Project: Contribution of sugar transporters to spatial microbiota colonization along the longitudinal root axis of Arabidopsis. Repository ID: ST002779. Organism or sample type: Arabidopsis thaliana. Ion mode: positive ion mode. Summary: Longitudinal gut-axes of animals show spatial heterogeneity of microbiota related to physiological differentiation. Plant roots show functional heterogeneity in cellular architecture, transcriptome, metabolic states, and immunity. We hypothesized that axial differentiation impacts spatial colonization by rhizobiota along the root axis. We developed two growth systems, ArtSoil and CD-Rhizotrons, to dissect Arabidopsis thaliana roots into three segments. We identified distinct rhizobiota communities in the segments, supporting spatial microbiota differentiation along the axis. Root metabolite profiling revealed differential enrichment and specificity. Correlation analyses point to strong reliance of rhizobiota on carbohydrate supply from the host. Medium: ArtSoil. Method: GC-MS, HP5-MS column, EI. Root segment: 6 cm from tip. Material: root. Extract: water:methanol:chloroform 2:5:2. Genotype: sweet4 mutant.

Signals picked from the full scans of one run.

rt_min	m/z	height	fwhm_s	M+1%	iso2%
15.02	73.1	1.2e5	2	9	-
15.02	217.1	1.2e5	2	21	10
15.02	103.0	4.8e4	2	10	-
15.02	307.1	4.5e4	2	28	12
15.02	117.0	2.4e4	2	12	-
15.02	157.0	2.3e4	2	14	10
15.02	204.1	2.2e4	2	-	-
15.02	189.1	2.1e4	2	-	-
15.02	191.1	2.0e4	2	18	11
15.02	229.1	1.8e4	2	-	-
15.02	129.0	2.1e4	2	-	-
15.02	133.0	1.5e4	2	-	-
15.02	305.1	1.4e4	2	-	-
15.17	217.1	1.7e4	2	23	14
15.33	73.1	9.4e4	2	10	-
15.33	129.0	1.6e4	2	-	-
15.34	204.1	2.4e5	2	20	9
15.34	191.1	1.2e5	2	19	8
15.34	217.1	7.3e4	2	25	13
15.34	189.1	1.6e4	2	-	-
15.34	103.0	1.4e4	2	13	-
15.55	73.1	5.7e4	3	-	-
15.55	205.1	2.6e4	2	24	-
15.55	292.1	4.6e4	2	29	15
15.55	217.1	3.1e4	2	22	17
15.55	319.1	2.9e4	2	31	20
15.55	305.1	2.0e4	2	34	-
15.55	333.1	1.6e4	2	32	17
15.63	73.1	2.2e5	2	11	-
15.63	132.0	2.1e5	2	-	-
15.63	75.0	1.7e5	2	7	7
15.63	129.0	1.5e5	2	14	-
15.63	145.0	1.3e5	2	13	-
15.63	131.0	6.5e4	2	-	-
15.63	69.1	3.3e4	2	-	-
15.63	116.1	2.2e4	2	-	-
15.63	97.1	1.8e4	2	-	-
15.63	187.1	1.6e4	2	-	-
15.63	143.0	1.4e4	2	-	-
15.63	98.1	1.3e4	2	-	-
